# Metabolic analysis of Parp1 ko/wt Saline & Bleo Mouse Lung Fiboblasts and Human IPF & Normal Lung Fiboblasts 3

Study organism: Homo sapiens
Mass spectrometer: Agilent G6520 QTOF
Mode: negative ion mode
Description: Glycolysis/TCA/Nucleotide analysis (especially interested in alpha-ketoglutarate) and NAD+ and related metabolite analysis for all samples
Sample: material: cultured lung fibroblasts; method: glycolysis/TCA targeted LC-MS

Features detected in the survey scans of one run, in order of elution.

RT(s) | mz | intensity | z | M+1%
639 | 250.091 | 2.0e3 | - | -
639 | 146.069 | 1.2e3 | - | -
639 | 202.053 | 1.1e3 | - | -
639 | 452.089 | 9.7e2 | - | -
639 | 816.575 | 9.4e2 | 1 | 59
640 | 287.980 | 3.0e3 | 1 | 11
640 | 242.080 | 1.9e3 | - | -
640 | 467.065 | 1.6e3 | - | -
640 | 256.234 | 1.6e3 | - | -
640 | 253.215 | 8.9e2 | - | -
640 | 425.102 | 8.2e2 | - | -
641 | 253.219 | 8.9e2 | - | -
641 | 470.253 | 7.7e2 | - | -
642 | 250.093 | 1.9e3 | - | -
642 | 298.999 | 1.3e3 | - | -
642 | 765.444 | 9.0e2 | - | -
642 | 430.114 | 8.2e2 | - | -
642 | 768.528 | 7.7e2 | - | -
643 | 728.359 | 1.2e3 | 1 | 53
643 | 303.054 | 1.1e3 | - | -
644 | 289.978 | 1.3e3 | - | -
644 | 135.031 | 1.1e3 | - | -
644 | 525.019 | 8.7e2 | - | -
644 | 347.938 | 8.0e2 | - | -
644 | 423.094 | 7.6e2 | - | -
645 | 361.044 | 1.6e3 | - | -
645 | 325.107 | 9.9e2 | - | -
645 | 786.524 | 9.7e2 | - | -
646 | 155.064 | 2.0e3 | - | -
646 | 863.240 | 8.4e2 | - | -
646 | 132.012 | 8.4e2 | - | -
647 | 539.139 | 1.0e3 | - | -
647 | 388.136 | 7.2e2 | - | -
647 | 268.078 | 7.2e2 | - | -
648 | 763.432 | 9.6e2 | - | -
649 | 509.042 | 2.4e3 | - | -
649 | 688.123 | 1.0e3 | - | -
649 | 325.102 | 1.0e3 | - | -
649 | 550.311 | 9.8e2 | - | -
649 | 118.970 | 8.7e2 | - | -
649 | 339.051 | 8.6e2 | - | -
649 | 284.265 | 8.1e2 | - | -
649 | 173.007 | 7.8e2 | - | -
649 | 137.035 | 7.3e2 | - | -
650 | 329.097 | 1.1e3 | - | -
650 | 437.265 | 9.3e2 | - | -
650 | 705.198 | 7.7e2 | - | -
651 | 114.020 | 2.5e3 | - | -
651 | 263.052 | 1.8e3 | - | -
651 | 78.959 | 1.3e3 | - | -
651 | 746.075 | 8.2e2 | - | -
651 | 345.938 | 7.6e2 | - | -
651 | 423.092 | 7.5e2 | - | -
652 | 152.994 | 1.7e3 | - | -
653 | 582.254 | 2.7e3 | - | -
653 | 273.016 | 1.8e3 | - | -
653 | 152.996 | 1.5e3 | - | -
653 | 983.999 | 1.5e3 | - | -
653 | 567.000 | 1.3e3 | - | -
653 | 568.997 | 1.1e3 | - | -
653 | 256.234 | 1.1e3 | - | -
653 | 250.037 | 1.1e3 | - | -
654 | 1005.968 | 2.0e3 | - | -
654 | 171.014 | 9.5e2 | - | -
654 | 511.042 | 9.4e2 | - | -
654 | 628.232 | 7.1e2 | - | -
655 | 389.919 | 2.5e3 | - | -
655 | 263.054 | 2.0e3 | - | -
655 | 604.236 | 1.7e3 | 1 | 27
655 | 445.884 | 1.4e3 | - | -
655 | 195.812 | 7.9e2 | - | -
656 | 387.922 | 2.3e3 | - | -
656 | 584.256 | 1.2e3 | - | -
656 | 583.259 | 9.8e2 | - | -
657 | 935.965 | 1.9e3 | - | -
657 | 391.917 | 9.6e2 | - | -
657 | 449.874 | 8.2e2 | - | -
657 | 316.060 | 7.7e2 | - | -
657 | 728.993 | 7.5e2 | - | -
657 | 978.980 | 7.3e2 | - | -
657 | 897.014 | 7.1e2 | - | -
657 | 281.247 | 7.1e2 | - | -
658 | 447.878 | 1.8e3 | - | -
658 | 262.058 | 9.5e2 | - | -
658 | 283.080 | 9.4e2 | - | -
659 | 172.957 | 2.6e3 | 1 | 14
659 | 445.880 | 1.4e3 | - | -
659 | 304.094 | 1.0e3 | - | -
659 | 268.083 | 7.6e2 | - | -
660 | 248.043 | 3.2e3 | - | -
660 | 563.793 | 7.4e2 | - | -
661 | 210.933 | 2.0e3 | - | -
661 | 286.921 | 1.4e3 | - | -
661 | 626.223 | 1.3e3 | - | -
661 | 505.834 | 9.0e2 | - | -
661 | 239.117 | 7.1e2 | - | -
662 | 755.982 | 1.9e3 | - | -
662 | 580.239 | 1.1e3 | - | -
662 | 884.006 | 8.3e2 | - | -
662 | 1034.987 | 7.5e2 | - | -
663 | 1007.991 | 1.1e3 | - | -
663 | 189.003 | 9.8e2 | - | -
664 | 232.923 | 2.1e3 | - | -
664 | 258.919 | 1.7e3 | - | -
664 | 154.946 | 1.7e3 | - | -
664 | 602.225 | 1.4e3 | - | -
664 | 239.112 | 7.3e2 | - | -
665 | 330.918 | 1.2e3 | - | -
665 | 267.071 | 1.0e3 | - | -
665 | 186.113 | 8.3e2 | - | -
667 | 181.029 | 1.7e3 | - | -
667 | 232.926 | 1.6e3 | - | -
667 | 144.869 | 7.7e2 | - | -
668 | 496.266 | 2.1e3 | 1 | 33
668 | 520.265 | 1.8e3 | - | -
668 | 263.049 | 1.4e3 | - | -
669 | 304.945 | 1.3e3 | - | -
670 | 286.934 | 2.3e3 | - | -
670 | 226.968 | 2.0e3 | - | -
670 | 364.910 | 1.3e3 | - | -
670 | 284.773 | 9.3e2 | - | -
670 | 269.067 | 9.3e2 | - | -
670 | 574.569 | 7.5e2 | - | -
671 | 270.974 | 2.0e3 | - | -
671 | 324.762 | 1.7e3 | - | -
671 | 250.038 | 9.4e2 | - | -
671 | 376.965 | 8.4e2 | - | -
671 | 316.950 | 7.7e2 | - | -
672 | 125.000 | 1.7e3 | - | -
672 | 186.045 | 1.6e3 | - | -
672 | 181.037 | 1.4e3 | - | -
672 | 460.645 | 7.5e2 | - | -
673 | 160.061 | 2.1e3 | - | -
673 | 130.051 | 1.8e3 | - | -
673 | 258.993 | 1.5e3 | - | -
673 | 576.564 | 1.0e3 | - | -
673 | 812.389 | 8.5e2 | - | -
674 | 212.839 | 1.8e3 | - | -
674 | 197.807 | 1.6e3 | - | -
674 | 220.109 | 9.2e2 | - | -
675 | 330.752 | 1.7e3 | - | -
675 | 382.720 | 1.1e3 | - | -
675 | 314.954 | 7.6e2 | - | -
676 | 146.081 | 2.7e3 | - | -
676 | 446.668 | 2.7e3 | - | -
676 | 558.591 | 2.6e3 | - | -
676 | 384.716 | 2.5e3 | - | -
676 | 208.844 | 2.5e3 | - | -
676 | 386.714 | 2.2e3 | - | -
676 | 324.760 | 2.1e3 | - | -
676 | 154.880 | 1.9e3 | - | -
676 | 201.040 | 1.8e3 | - | -
676 | 276.061 | 1.6e3 | - | -
676 | 622.540 | 1.2e3 | - | -
676 | 195.809 | 1.1e3 | - | -
676 | 810.395 | 9.1e2 | - | -
676 | 232.922 | 8.2e2 | - | -
676 | 518.604 | 7.9e2 | - | -
676 | 1024.034 | 7.2e2 | 1 | 45
677 | 210.841 | 3.0e3 | - | -
677 | 620.543 | 2.0e3 | - | -
677 | 564.584 | 1.9e3 | - | -
677 | 506.624 | 1.5e3 | - | -
677 | 440.678 | 1.5e3 | - | -
677 | 448.666 | 1.1e3 | - | -
677 | 185.043 | 1.1e3 | - | -
677 | 388.710 | 1.1e3 | - | -
677 | 736.462 | 1.0e3 | - | -
677 | 556.594 | 1.0e3 | - | -
677 | 88.040 | 9.4e2 | - | -
677 | 674.509 | 8.1e2 | - | -
677 | 854.371 | 7.1e2 | - | -
677 | 520.601 | 7.1e2 | - | -
678 | 500.633 | 2.9e3 | - | -
678 | 794.419 | 2.5e3 | 1 | 15
678 | 383.113 | 2.2e3 | - | -
678 | 618.547 | 1.7e3 | - | -
678 | 798.413 | 1.4e3 | - | -
678 | 616.551 | 1.3e3 | - | -
678 | 96.922 | 1.3e3 | - | -
678 | 676.503 | 1.2e3 | - | -
678 | 678.503 | 1.1e3 | - | -
678 | 137.035 | 1.1e3 | - | -
678 | 498.636 | 1.1e3 | - | -
678 | 800.414 | 9.6e2 | - | -
678 | 680.502 | 9.1e2 | - | -
678 | 281.039 | 8.4e2 | - | -
678 | 160.999 | 8.3e2 | - | -
678 | 578.561 | 7.7e2 | - | -
678 | 624.537 | 7.5e2 | - | -
679 | 174.016 | 2.0e3 | - | -
679 | 792.422 | 1.8e3 | - | -
679 | 253.030 | 9.8e2 | - | -
679 | 566.580 | 9.3e2 | - | -
679 | 970.296 | 8.1e2 | - | -
679 | 790.423 | 8.0e2 | - | -
679 | 940.006 | 8.0e2 | - | -
679 | 738.461 | 7.9e2 | - | -
679 | 972.293 | 7.9e2 | - | -
680 | 299.000 | 8.9e2 | - | -
681 | 248.838 | 9.4e2 | - | -
682 | 250.834 | 1.3e3 | - | -
682 | 335.030 | 1.1e3 | - | -
682 | 272.882 | 7.5e2 | - | -
683 | 227.200 | 9.5e2 | - | -
684 | 290.846 | 1.3e3 | - | -
684 | 292.845 | 1.3e3 | - | -
684 | 300.103 | 1.1e3 | - | -
684 | 232.887 | 7.1e2 | - | -
685 | 314.891 | 1.6e3 | - | -
685 | 281.248 | 1.0e3 | - | -
686 | 129.033 | 1.4e3 | - | -
686 | 300.040 | 8.3e2 | - | -
687 | 316.889 | 1.7e3 | - | -
687 | 301.095 | 1.5e3 | - | -
688 | 340.934 | 2.3e3 | - | -
688 | 422.936 | 1.8e3 | - | -
688 | 296.925 | 1.4e3 | - | -
688 | 396.891 | 1.3e3 | - | -
688 | 171.100 | 1.0e3 | - | -
688 | 258.845 | 9.2e2 | - | -
688 | 187.991 | 9.1e2 | - | -
688 | 200.970 | 9.0e2 | - | -
688 | 642.891 | 7.4e2 | - | -
688 | 538.852 | 7.1e2 | - | -
689 | 210.036 | 1.7e3 | - | -
689 | 258.930 | 1.4e3 | - | -
689 | 240.050 | 9.9e2 | - | -
690 | 185.994 | 2.0e3 | - | -
690 | 484.985 | 8.4e2 | - | -
690 | 318.883 | 7.6e2 | - | -
691 | 152.995 | 3.0e3 | - | -
691 | 398.893 | 1.3e3 | - | -
692 | 210.038 | 1.9e3 | - | -
692 | 480.894 | 1.1e3 | - | -
692 | 478.895 | 1.0e3 | - | -
693 | 509.012 | 1.1e3 | - | -
693 | 460.935 | 1.0e3 | - | -
693 | 234.996 | 9.7e2 | - | -
694 | 528.899 | 1.1e3 | - | -
694 | 235.178 | 7.8e2 | - | -
694 | 280.893 | 7.1e2 | - | -
695 | 181.012 | 2.3e3 | - | -
695 | 281.246 | 1.2e3 | - | -
695 | 1052.555 | 1.0e3 | - | -
695 | 702.833 | 8.7e2 | - | -
695 | 1052.299 | 8.3e2 | 2 | 138
695 | 584.858 | 7.6e2 | - | -
696 | 241.216 | 1.7e3 | - | -
696 | 1058.046 | 1.3e3 | - | -
696 | 581.953 | 8.2e2 | - | -
697 | 562.897 | 1.0e3 | - | -
697 | 1057.790 | 9.6e2 | 2 | 126
697 | 321.124 | 7.8e2 | - | -
697 | 724.813 | 7.6e2 | - | -
698 | 296.927 | 1.5e3 | - | -
698 | 157.008 | 9.6e2 | - | -
699 | 586.941 | 1.4e3 | - | -
699 | 552.940 | 9.2e2 | - | -
699 | 149.044 | 8.7e2 | - | -
700 | 340.935 | 2.2e3 | - | -
700 | 362.898 | 1.0e3 | - | -
700 | 398.890 | 9.2e2 | - | -
701 | 502.940 | 2.3e3 | - | -
701 | 349.028 | 7.6e2 | - | -
701 | 235.176 | 7.6e2 | - | -
701 | 444.896 | 7.5e2 | - | -
701 | 566.987 | 7.4e2 | - | -
701 | 499.035 | 7.4e2 | - | -
702 | 267.024 | 1.4e3 | - | -
702 | 335.031 | 1.2e3 | - | -
702 | 959.971 | 1.2e3 | - | -
702 | 253.220 | 7.8e2 | - | -
703 | 692.978 | 1.1e3 | - | -
703 | 560.897 | 1.0e3 | - | -
703 | 234.886 | 7.5e2 | - | -
704 | 263.016 | 2.3e3 | - | -
704 | 143.021 | 2.1e3 | - | -
704 | 60.017 | 1.5e3 | - | -
704 | 797.031 | 1.4e3 | - | -
704 | 417.034 | 1.2e3 | - | -
704 | 750.922 | 1.1e3 | - | -
704 | 396.893 | 9.3e2 | - | -
704 | 117.975 | 8.6e2 | - | -
704 | 253.216 | 8.4e2 | - | -
704 | 177.040 | 8.1e2 | - | -
704 | 298.922 | 7.7e2 | - | -
705 | 256.932 | 1.8e3 | - | -
705 | 610.982 | 1.4e3 | - | -
705 | 726.879 | 1.1e3 | - | -
705 | 271.086 | 8.1e2 | - | -
705 | 854.989 | 7.6e2 | - | -
705 | 620.859 | 7.3e2 | - | -
706 | 584.940 | 2.1e3 | - | -
706 | 316.886 | 1.1e3 | - | -
706 | 642.895 | 1.0e3 | - | -
706 | 724.893 | 9.8e2 | - | -
706 | 480.925 | 8.8e2 | - | -
706 | 634.940 | 8.0e2 | - | -
707 | 420.938 | 2.8e3 | - | -
707 | 446.980 | 2.7e3 | - | -
707 | 224.022 | 1.8e3 | - | -
707 | 526.901 | 1.3e3 | - | -
707 | 121.032 | 9.3e2 | - | -
707 | 130.086 | 7.2e2 | - | -
708 | 748.928 | 1.3e3 | - | -
708 | 610.898 | 9.8e2 | - | -
708 | 389.113 | 8.8e2 | - | -
708 | 693.974 | 7.5e2 | - | -
709 | 445.986 | 1.1e3 | - | -
709 | 388.938 | 8.8e2 | - | -
710 | 754.942 | 7.3e2 | - | -
711 | 468.944 | 2.1e3 | 1 | 23
711 | 307.113 | 1.7e3 | - | -
711 | 552.945 | 1.1e3 | - | -
711 | 581.954 | 1.1e3 | - | -
711 | 808.875 | 1.1e3 | - | -
711 | 960.971 | 1.0e3 | - | -
711 | 1007.992 | 7.9e2 | - | -
711 | 1080.004 | 7.7e2 | - | -
711 | 316.891 | 7.2e2 | - | -
712 | 772.966 | 1.7e3 | - | -
712 | 404.974 | 8.6e2 | - | -
712 | 716.944 | 8.4e2 | - | -
712 | 337.233 | 7.3e2 | - | -
713 | 263.053 | 1.3e3 | - | -
713 | 455.011 | 1.2e3 | - | -
713 | 171.139 | 9.2e2 | - | -
713 | 298.922 | 9.0e2 | - | -
713 | 726.887 | 8.9e2 | - | -
713 | 902.963 | 8.2e2 | - | -
714 | 574.990 | 3.0e3 | - | -
714 | 656.991 | 2.2e3 | - | -
714 | 363.983 | 1.3e3 | - | -
714 | 914.906 | 8.7e2 | - | -
714 | 878.979 | 8.7e2 | - | -
715 | 198.974 | 2.7e3 | - | -
715 | 666.933 | 1.7e3 | - | -
715 | 586.945 | 1.6e3 | - | -
715 | 854.955 | 9.7e2 | - | -
715 | 177.040 | 9.6e2 | - | -
715 | 724.904 | 8.8e2 | - | -
715 | 291.008 | 8.7e2 | - | -
715 | 486.967 | 8.4e2 | - | -
715 | 566.900 | 7.5e2 | - | -
716 | 690.980 | 2.9e3 | - | -
716 | 634.033 | 1.2e3 | - | -
716 | 389.027 | 1.1e3 | - | -
716 | 208.070 | 1.0e3 | - | -
716 | 566.990 | 9.8e2 | - | -
716 | 508.934 | 7.2e2 | - | -
717 | 484.981 | 2.0e3 | - | -
717 | 307.024 | 1.0e3 | - | -
717 | 471.027 | 8.6e2 | - | -
718 | 282.974 | 2.5e3 | - | -
718 | 672.938 | 1.0e3 | - | -
718 | 832.920 | 9.5e2 | - | -
718 | 774.938 | 9.0e2 | - | -
718 | 235.179 | 8.7e2 | - | -
718 | 830.913 | 8.6e2 | - | -
719 | 340.986 | 1.3e3 | - | -
719 | 692.901 | 1.1e3 | - | -
719 | 404.970 | 9.8e2 | - | -
719 | 591.018 | 8.8e2 | - | -
719 | 890.869 | 7.6e2 | - | -
720 | 856.959 | 1.4e3 | - | -
720 | 388.936 | 7.8e2 | - | -
721 | 373.008 | 1.1e3 | - | -
721 | 648.905 | 1.1e3 | - | -
721 | 1042.047 | 1.1e3 | - | -
722 | 127.001 | 2.3e3 | - | -
722 | 225.096 | 1.8e3 | - | -
722 | 820.985 | 1.3e3 | - | -
722 | 672.948 | 1.1e3 | - | -
722 | 378.934 | 9.5e2 | - | -
722 | 364.893 | 8.4e2 | - | -
723 | 320.973 | 3.1e3 | - | -
723 | 509.018 | 2.4e3 | - | -
723 | 738.993 | 1.8e3 | - | -
723 | 634.947 | 9.2e2 | - | -
723 | 750.910 | 8.9e2 | - | -
723 | 716.008 | 8.8e2 | - | -
723 | 334.135 | 7.5e2 | - | -
724 | 460.936 | 8.1e2 | - | -
725 | 492.988 | 3.0e3 | - | -
725 | 796.995 | 1.5e3 | - | -
725 | 878.948 | 1.0e3 | - | -
726 | 550.946 | 2.4e3 | - | -
726 | 632.949 | 2.2e3 | - | -
726 | 322.967 | 1.2e3 | - | -
726 | 566.978 | 1.1e3 | - | -
726 | 192.069 | 8.8e2 | - | -
726 | 730.904 | 7.5e2 | - | -
726 | 680.947 | 7.2e2 | - | -
727 | 285.100 | 2.4e3 | 1 | 20
727 | 200.971 | 1.1e3 | - | -
727 | 271.083 | 9.4e2 | - | -
728 | 772.904 | 1.3e3 | - | -
728 | 322.969 | 1.1e3 | - | -
728 | 528.900 | 8.2e2 | - | -
